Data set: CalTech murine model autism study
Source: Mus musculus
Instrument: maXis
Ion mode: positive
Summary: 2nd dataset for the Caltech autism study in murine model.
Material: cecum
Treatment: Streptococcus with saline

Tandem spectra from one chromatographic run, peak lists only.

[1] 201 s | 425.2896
    84.0829  46
    86.0977  100
    107.0838  46
    116.0700  44
    120.0812  58
    131.0789  34
    135.0824  34
    136.0820  31
    143.0871  36
    171.1196  42
    211.1489  40
    233.1092  35
    233.1690  32
    255.2063  35
    261.1424  34
    335.2399  48
    347.2502  31
    352.2646  37
    353.2421  60
    369.2450  43
    370.2380  37
    370.2874  34
    371.2520  90
    374.2434  33
    381.2339  33
    387.2565  33
    389.2660  30
    399.7060  31
    405.2227  43
    405.2659  76
    406.2470  63
    406.2925  50
    409.1885  37
    423.2006  82
    423.2636  43
    423.6863  40

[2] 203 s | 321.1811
    83.0866  14
    97.0667  6
    108.0805  29
    116.0702  9
    121.1051  7
    126.0919  24
    136.0770  47
    143.0841  8
    150.0919  42
    155.0866  6
    156.0807  6
    168.1017  89
    177.0549  8
    178.0859  44
    179.0904  9
    179.1435  6
    196.0973  58
    197.1209  6
    203.0620  8
    221.1454  6
    261.1584  8
    261.1764  9
    265.1841  6
    275.1782  26
    285.0590  6
    285.2129  6
    293.1867  36
    303.1693  60
    304.1745  17
    305.1639  6
    312.1900  8
    319.1168  9
    319.1681  7
    319.1976  9
    319.6550  9
    321.1836  100

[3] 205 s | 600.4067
    107.0850  3
    120.0799  3
    147.1178  3
    159.1189  4
    199.1496  5
    338.2549  3
    396.3279  37
    397.3300  8
    412.3240  8
    413.3519  7
    414.3071  3
    414.3439  5
    430.3382  3
    462.2669  3
    463.2667  11
    464.2690  4
    467.4029  13
    468.4028  4
    481.2813  4
    482.4064  4
    483.4035  3
    484.4248  30
    485.4297  8
    499.2911  5
    500.4271  7
    502.4376  100
    503.4415  26
    504.4420  4
    518.4290  19
    519.4230  5
    520.4479  36
    521.4496  13
    597.3287  5
    598.3271  4
    598.3864  13
    600.4034  51

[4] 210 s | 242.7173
    81.0687  27
    83.0873  33
    95.0880  26
    109.1026  47
    119.0839  20
    121.0998  41
    129.1348  18
    132.1095  22
    142.0792  21
    147.1185  69
    149.1343  27
    159.1215  23
    161.1328  99
    175.1511  28
    176.1497  20
    179.1507  18
    186.1620  21
    192.7943  26
    193.1683  21
    197.1005  21
    201.1930  21
    211.1490  24
    215.1756  21
    222.1864  23
    225.1581  22
    234.2044  100
    235.2060  30
    236.1999  48
    237.2072  24

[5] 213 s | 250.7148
    83.0873  32
    95.0877  25
    96.0894  17
    105.0685  19
    115.0603  14
    117.0683  14
    124.0744  12
    129.0746  13
    145.1031  35
    160.1415  14
    170.1406  14
    175.1110  14
    183.1459  12
    185.0309  13
    185.1312  26
    191.1530  16
    195.1455  15
    199.1509  16
    212.1760  13
    233.1574  15
    233.1966  53
    241.1527  17
    241.2513  17
    242.0395  12
    242.2104  100
    249.1351  17
    249.1674  12

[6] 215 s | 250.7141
    95.0877  28
    107.0502  32
    125.1003  33
    126.0214  61
    140.1095  30
    149.0588  29
    161.1011  34
    163.0748  29
    166.0690  37
    170.1041  58
    177.0912  29
    178.1436  49
    184.0916  44
    184.8100  31
    185.0929  28
    189.1524  27
    199.1478  37
    215.1866  30
    230.1752  30
    233.1985  100
    239.1752  39
    241.1185  27
    242.1804  63
    242.2023  93
    243.2079  29
    243.2231  32

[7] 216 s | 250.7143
    97.0659  17
    98.0969  18
    106.0946  19
    126.0261  16
    145.0880  14
    145.1088  18
    147.1141  19
    155.0834  14
    157.1113  25
    159.1159  36
    161.1346  15
    182.1523  19
    185.1405  14
    186.1435  16
    189.0418  16
    194.1133  14
    212.1736  14
    214.1431  14
    230.2587  23
    233.1198  22
    233.1946  100
    234.2055  24
    239.1747  14
    241.1869  16
    242.2069  91
    243.2222  35
    249.1127  18
    250.7156  36

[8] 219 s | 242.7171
    93.0700  32
    95.0883  73
    106.0950  57
    107.0872  60
    119.0873  100
    126.0936  42
    133.1023  34
    134.1059  37
    137.1084  36
    146.1290  32
    147.1156  70
    149.1346  56
    155.1160  43
    157.1021  44
    158.0845  32
    159.1215  47
    161.1354  33
    170.2142  61
    172.1127  44
    185.1340  36
    195.1201  40
    213.1617  49
    215.1625  41
    221.0429  33
    222.1861  65
    226.1795  32
    230.0780  34
    232.1254  32
    233.2032  42
    234.2108  55
    237.1997  66

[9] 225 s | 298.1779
    81.0714  11
    83.0875  19
    95.0509  6
    126.0913  61
    127.0992  29
    142.0935  7
    143.0219  6
    149.0880  9
    152.0774  8
    156.0795  6
    166.0888  14
    177.0526  7
    189.1313  7
    203.1510  6
    204.0977  7
    211.1232  6
    222.1148  12
    235.1832  6
    241.1550  8
    254.1510  6
    257.1265  7
    259.1975  7
    260.1543  6
    262.1780  6
    269.7179  18
    270.1300  6
    272.1575  6
    274.1797  6
    278.6930  7
    278.7220  19
    280.8604  6
    282.7366  7
    285.1299  6
    285.1609  10
    298.1796  100

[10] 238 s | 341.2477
    81.0695  14
    105.0699  16
    107.0863  14
    109.1005  9
    123.1182  6
    128.9260  9
    133.1034  12
    135.1188  10
    141.0862  9
    145.0969  18
    147.1165  10
    157.1016  21
    159.1165  18
    171.1170  9
    173.1337  7
    176.1227  9
    185.1323  9
    206.1182  9
    211.1447  10
    212.1133  6
    213.1729  11
    227.1705  9
    240.1752  7
    269.2015  8
    287.1910  9
    323.2346  13
    324.2473  12
    328.1717  17
    329.1848  6
    330.1887  9
    332.6603  6
    334.9748  7
    335.0569  7
    339.1836  8
    339.2553  7
    341.2453  100

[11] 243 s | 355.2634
    93.0712  6
    98.9743  4
    99.0455  6
    105.0761  4
    107.0865  9
    119.0860  5
    133.0992  7
    135.1185  5
    145.1038  6
    153.0572  5
    159.1179  12
    163.1455  4
    171.1179  5
    195.1137  5
    196.0932  5
    199.1506  6
    205.1194  5
    213.1651  14
    214.1652  5
    221.1511  6
    227.1712  6
    235.1725  7
    241.1921  7
    268.1833  5
    293.2049  5
    299.2014  9
    303.1190  4
    324.7510  5
    337.2518  5
    338.2515  4
    344.6997  5
    347.6738  6
    352.6651  4
    353.1552  7
    353.2805  5
    355.2613  100

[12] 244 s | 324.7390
    81.0686  25
    82.0739  19
    107.0514  23
    107.0888  15
    109.1036  26
    128.0331  16
    145.1003  37
    147.1183  19
    151.0779  97
    173.1325  27
    190.1104  15
    206.1196  39
    207.1817  18
    213.0580  28
    217.1609  14
    220.1423  17
    229.1723  14
    237.0390  18
    242.1699  31
    245.1888  16
    268.1907  23
    274.0495  15
    289.1823  30
    295.1762  18
    303.7314  17
    305.2629  24
    306.1564  14
    306.2354  15
    308.7143  16
    310.1190  15
    315.6770  15
    315.7327  100
    316.2370  32
    323.1528  14
    323.1905  18
    324.7436  32

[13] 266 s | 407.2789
    133.1002  9
    135.1169  8
    137.0973  7
    145.1022  9
    147.1190  12
    157.1009  9
    159.1165  11
    163.1120  12
    169.0993  8
    173.1328  23
    175.1125  30
    177.1254  11
    185.1322  9
    189.1251  8
    195.1324  9
    197.1362  11
    201.1649  8
    223.1472  8
    225.1591  7
    227.1453  8
    239.1378  8
    333.2215  16
    335.2387  26
    351.2296  20
    353.2473  89
    354.2544  21
    369.2414  29
    371.2567  96
    372.2595  20
    387.2529  85
    388.2578  19
    389.2693  100
    390.2726  21
    391.2805  8
    405.2684  13
    407.2766  79

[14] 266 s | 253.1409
    107.0838  10
    110.0705  9
    133.0604  9
    164.1093  8
    171.1210  12
    178.0693  11
    183.0975  8
    189.1684  9
    193.0859  7
    196.0927  9
    207.0498  10
    207.1326  7
    214.1016  8
    216.1313  7
    217.1241  14
    227.1835  4
    235.1355  7
    235.9874  10
    237.1312  8
    237.1832  7
    239.0884  12
    241.0974  11
    241.1254  29
    253.1433  100

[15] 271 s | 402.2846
    85.0294  12
    137.0247  3
    140.1141  3
    159.1158  3
    161.1365  3
    177.1267  3
    177.1637  4
    179.1649  3
    188.1591  5
    191.0478  3
    195.1694  7
    221.1473  4
    227.2205  4
    259.1925  11
    260.1902  4
    287.1707  3
    291.2035  3
    297.2072  8
    316.6844  3
    325.1711  3
    325.1916  3
    327.2859  3
    343.2085  3
    348.2823  3
    356.2238  3
    359.2303  3
    365.3154  3
    366.3071  6
    371.1113  3
    383.1903  6
    387.2579  3
    392.2007  4
    400.1853  3
    400.2580  9
    400.3172  4
    402.2839  100

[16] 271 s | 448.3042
    105.0686  4
    121.0589  5
    126.0211  4
    137.0435  5
    142.0768  5
    143.0865  5
    147.1144  8
    152.0570  5
    155.1063  4
    159.1161  7
    162.0901  4
    163.1118  4
    169.0943  5
    171.1200  5
    173.1309  4
    176.1142  4
    183.1164  7
    185.1320  5
    199.1533  5
    241.0972  5
    273.2157  4
    276.1558  5
    283.1269  4
    317.1906  4
    347.1840  10
    355.2620  4
    390.2796  5
    412.2941  5
    429.2562  6
    431.3113  7
    433.2301  5
    433.2761  7
    445.7511  4
    446.2421  10
    446.3091  31
    448.3040  100

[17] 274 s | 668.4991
    110.0754  1
    126.0208  1
    147.1182  1
    151.0409  1
    161.1335  1
    189.1233  2
    191.0701  1
    206.0894  2
    206.1179  31
    207.1203  6
    234.1229  1
    300.1510  1
    302.1551  1
    377.1687  1
    379.1068  1
    387.1792  1
    428.3517  1
    432.3418  4
    446.3631  3
    485.3070  1
    520.4413  1
    588.3623  1
    632.4723  1
    633.3053  1
    634.7802  1
    648.3080  1
    648.4659  1
    649.4876  1
    650.4861  6
    651.4891  5
    652.4803  1
    665.4140  2
    665.4822  2
    666.4070  1
    666.4830  9
    668.4983  100

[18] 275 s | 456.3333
    85.0305  7
    97.1016  6
    105.0709  8
    117.0733  6
    124.0395  6
    129.0714  6
    131.0452  7
    131.0863  7
    133.1009  10
    138.0578  7
    149.1312  6
    161.1356  10
    173.0914  10
    187.1477  6
    189.1624  7
    195.1217  6
    201.1596  11
    211.1479  15
    212.1444  6
    215.1837  7
    234.0927  6
    259.2041  6
    277.2150  9
    305.1813  9
    325.2177  6
    330.1493  6
    355.1192  6
    357.2825  8
    399.3300  10
    417.3469  8
    418.3332  6
    453.3297  10
    454.1677  6
    454.3022  13
    454.3435  7
    456.3316  100

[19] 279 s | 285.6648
    133.1029  7
    155.0924  7
    156.0966  8
    159.1226  7
    174.0950  6
    187.1092  8
    194.1122  11
    199.1007  8
    200.0957  6
    206.1108  8
    215.0619  8
    215.1190  43
    219.0740  9
    224.1241  100
    225.1303  6
    233.1278  57
    242.1347  33
    251.1382  45
    254.1471  21
    260.1474  76
    262.1545  8
    263.0606  7
    263.1477  13
    268.9662  7
    269.1090  9
    269.1650  7
    271.1229  6
    272.1191  7
    272.1559  71
    274.1579  8

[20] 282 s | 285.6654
    107.0517  15
    116.0015  8
    132.0929  9
    143.0817  14
    155.0738  8
    159.1197  26
    175.1444  17
    178.0949  14
    180.0894  12
    187.1523  9
    189.1071  8
    196.0903  15
    197.1041  12
    206.1121  18
    209.0681  8
    212.0904  8
    215.1206  42
    218.1263  13
    219.0765  10
    224.1247  100
    233.1326  89
    236.8499  8
    242.1087  8
    242.1358  25
    245.1434  25
    251.1416  20
    260.1472  34
    268.1829  9
    269.1914  11
    271.1237  13
    272.1620  19
    273.1510  8
    274.1570  28
    283.1609  22

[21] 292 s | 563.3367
    91.0555  3
    95.0439  3
    126.0239  7
    135.1143  5
    191.1827  3
    197.1315  5
    227.1741  4
    259.2107  4
    271.0955  7
    277.2209  5
    295.2251  3
    311.2081  3
    375.0943  3
    385.2177  3
    437.3347  5
    438.2757  3
    438.3273  11
    439.3167  8
    440.3290  4
    443.3551  3
    455.3582  3
    499.7432  3
    528.4136  3
    542.3828  3
    545.4393  3
    546.2668  3
    546.4232  4
    549.3040  4
    560.2432  3
    560.3036  6
    560.3638  5
    560.4031  6
    561.3057  8
    561.3559  3
    561.4280  4
    563.3386  100

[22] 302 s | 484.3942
    93.0693  29
    131.0844  28
    133.1009  54
    135.1214  46
    159.1160  30
    161.1357  35
    169.1007  29
    171.1166  37
    177.1648  28
    233.1914  100
    267.2094  27
    285.2223  40
    337.2511  41
    399.3101  30
    413.3057  36
    432.3394  33
    439.3694  99
    439.8783  53
    446.3112  70
    447.3124  49
    448.3733  98
    448.8736  48
    449.3777  36
    457.3784  38
    457.8917  32
    464.2889  30
    465.3832  52
    466.3838  54
    466.8822  48
    467.4391  38
    475.3882  43
    475.8947  32
    481.3360  34
    482.3004  43
    482.3284  37
    482.3661  33

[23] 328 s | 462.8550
    147.1164  4
    159.1171  3
    177.1300  2
    183.1164  2
    185.1305  3
    199.1484  4
    209.1323  2
    211.1470  3
    213.1634  3
    233.1984  2
    253.1973  6
    254.2036  2
    271.2043  7
    319.2411  2
    328.7625  3
    337.2585  3
    394.3115  7
    408.8246  10
    409.3248  6
    409.8327  3
    410.3065  2
    417.8304  22
    418.3305  16
    418.8355  6
    419.3427  3
    425.3484  3
    426.8357  26
    427.3343  17
    427.8407  8
    428.3302  4
    435.8404  100
    436.3418  49
    436.8435  10
    437.3430  4
    444.8422  2
    445.3457  3

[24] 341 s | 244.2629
    83.0840  4
    84.0816  6
    121.1041  3
    128.9484  4
    131.0865  5
    133.0602  7
    158.0796  7
    169.1040  4
    171.1156  5
    173.0999  6
    181.0152  4
    183.1744  5
    191.0988  5
    204.9190  6
    214.8223  5
    215.0574  4
    224.1203  17
    227.1754  4
    232.0986  4
    233.1289  26
    234.0829  7
    237.1397  4
    241.0427  8
    242.1141  5
    242.1393  5
    244.2619  100

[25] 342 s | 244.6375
    87.0239  35
    119.0861  33
    133.0677  35
    157.1018  63
    165.0682  56
    166.0630  54
    193.0394  39
    197.1366  37
    199.0961  37
    199.1635  39
    206.1136  47
    214.0983  47
    215.1191  60
    217.0725  46
    217.1369  39
    220.1184  46
    224.1273  68
    233.0936  65
    233.1293  100
    233.1726  46
    234.1337  46
    236.1475  54
    241.1282  49
    242.1393  72

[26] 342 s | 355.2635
    81.0708  8
    85.0265  7
    93.0735  8
    106.0497  9
    116.0013  7
    131.0848  10
    133.1001  11
    135.1157  13
    136.9914  7
    145.0986  8
    147.1207  12
    149.0660  7
    156.0963  8
    159.1199  17
    171.1189  14
    201.1620  10
    205.1305  8
    221.1583  8
    228.1342  7
    229.2065  7
    263.1330  7
    263.1661  7
    271.1498  9
    273.1819  7
    289.0729  8
    289.2072  9
    295.1816  7
    319.2719  7
    335.2231  7
    337.2495  15
    346.7369  8
    352.7095  7
    353.2195  11
    353.2510  13
    353.7012  7
    355.2658  100

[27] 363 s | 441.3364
    107.0877  22
    119.0789  27
    135.1186  54
    143.0840  25
    147.1143  36
    149.1334  23
    157.1047  27
    161.1316  26
    175.1482  58
    177.1727  22
    185.1329  40
    187.1487  36
    189.1646  63
    191.1071  31
    193.1538  39
    199.1495  29
    201.1620  24
    203.1369  23
    203.1864  31
    205.1184  21
    209.1231  23
    215.1791  26
    221.1937  20
    287.2023  21
    318.2435  30
    403.2532  20
    405.3131  30
    411.8384  23
    423.3206  67
    424.3233  31
    425.2923  24
    425.3470  33
    439.2535  23
    439.3203  21
    439.3640  33
    441.3338  100

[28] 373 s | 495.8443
    119.0820  6
    133.1025  8
    135.1186  6
    149.1305  6
    165.0936  8
    187.1465  6
    205.1619  7
    211.1477  11
    237.0778  8
    287.2022  6
    389.8138  8
    396.3274  10
    397.3420  11
    409.8339  6
    410.8388  100
    411.3416  50
    411.8452  23
    415.3624  9
    419.3213  6
    419.8457  64
    420.3459  44
    420.8502  15
    425.3505  6
    427.8457  11
    428.3408  16
    428.8506  86
    429.3527  77
    429.8560  14
    436.8484  16
    437.3524  7
    441.3343  8
    459.3456  8
    477.3049  7
    493.2585  7
    493.3078  9
    494.3394  7

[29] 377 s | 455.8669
    81.0699  4
    121.1009  4
    133.1015  5
    135.1158  4
    149.1309  3
    161.1307  5
    163.1535  4
    171.1202  3
    187.1477  3
    201.1669  4
    394.3106  6
    396.3283  5
    397.3340  4
    409.8306  5
    410.3388  3
    410.7843  3
    410.8395  100
    411.3430  62
    411.8441  11
    412.3525  3
    418.8398  6
    419.3383  4
    419.8455  76
    420.3482  37
    420.8491  9
    421.3044  3
    427.8387  4
    428.3465  3
    428.8491  20
    429.3502  10
    437.3401  3
    437.8581  5
    438.3565  4
    439.3208  3
    453.3061  6
    454.3016  3

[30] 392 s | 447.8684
    81.0687  25
    84.0837  21
    126.0569  29
    166.0686  17
    175.1485  21
    186.9656  20
    195.1104  20
    209.0956  28
    233.1981  22
    236.1574  17
    273.2141  19
    309.2140  17
    337.2892  24
    357.8097  19
    359.1837  17
    370.7987  17
    371.3094  16
    394.3190  24
    401.2665  17
    409.3145  24
    410.3102  33
    410.9164  23
    411.8457  100
    412.3461  100
    412.8575  39
    419.2657  17
    420.8484  57
    421.3135  16
    421.3501  38
    427.2956  24
    428.3043  21
    429.3628  20
    430.3502  28
    445.3241  25
    446.3417  39
    447.8745  18
